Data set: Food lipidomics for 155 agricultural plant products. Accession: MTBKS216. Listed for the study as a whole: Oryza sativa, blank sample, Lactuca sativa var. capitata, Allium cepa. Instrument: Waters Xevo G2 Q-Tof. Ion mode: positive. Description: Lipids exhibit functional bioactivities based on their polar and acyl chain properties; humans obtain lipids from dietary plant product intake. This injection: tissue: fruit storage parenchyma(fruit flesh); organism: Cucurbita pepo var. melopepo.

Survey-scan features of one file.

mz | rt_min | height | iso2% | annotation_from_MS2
392.288 | 4.84 | 2.2e3 | - |
582.507 | 4.86 | 3.6e3 | - |
564.534 | 4.88 | 1.7e4 | 9 |
546.524 | 4.88 | 3.3e3 | - |
620.518 | 4.88 | 2.2e3 | - |
566.433 | 4.89 | 8.6e3 | 11 |
685.540 | 4.93 | 5.8e3 | 15 |
613.480 | 4.95 | 3.1e4 | 9 |
629.453 | 4.95 | 1.6e4 | - |
608.441 | 4.95 | 4.9e3 | - |
335.257 | 4.95 | 4.1e3 | - |
563.521 | 4.95 | 2.7e3 | - |
699.387 | 4.95 | 2.0e3 | - |
608.525 | 4.98 | 7.3e5 | 9 |
816.657 | 4.98 | 1.8e4 | - |
1199.011 | 4.98 | 5.0e3 | - |
690.507 | 4.98 | 2.2e3 | - |
573.486 | 5.02 | 6.9e4 | - |
591.498 | 5.02 | 6.7e4 | 11 |
649.551 | 5.02 | 2.1e4 | - |
622.541 | 5.02 | 8.2e3 | - |
655.472 | 5.02 | 3.9e3 | - |
634.540 | 5.08 | 1.7e5 | 11 |
639.495 | 5.08 | 1.3e4 | 7 |
617.514 | 5.08 | 9.7e3 | - |
675.566 | 5.08 | 6.6e3 | - |
596.524 | 5.08 | 3.6e3 | - |
648.559 | 5.08 | 3.6e3 | - |
600.512 | 5.08 | 3.3e3 | - |
701.648 | 5.11 | 6.7e3 | - |
392.285 | 5.11 | 2.4e3 | - |
842.671 | 5.14 | 3.1e3 | - |
241.202 | 5.14 | 2.3e3 | - |
678.600 | 5.15 | 3.4e3 | - |
661.542 | 5.16 | 1.1e4 | - |
584.524 | 5.19 | 6.3e3 | 13 |
622.539 | 5.19 | 4.8e3 | - |
660.555 | 5.19 | 5.1e3 | - |
663.452 | 5.23 | 3.3e4 | - | C42H64O4P+
680.479 | 5.23 | 3.1e4 | 13 | C42H67NO4P+
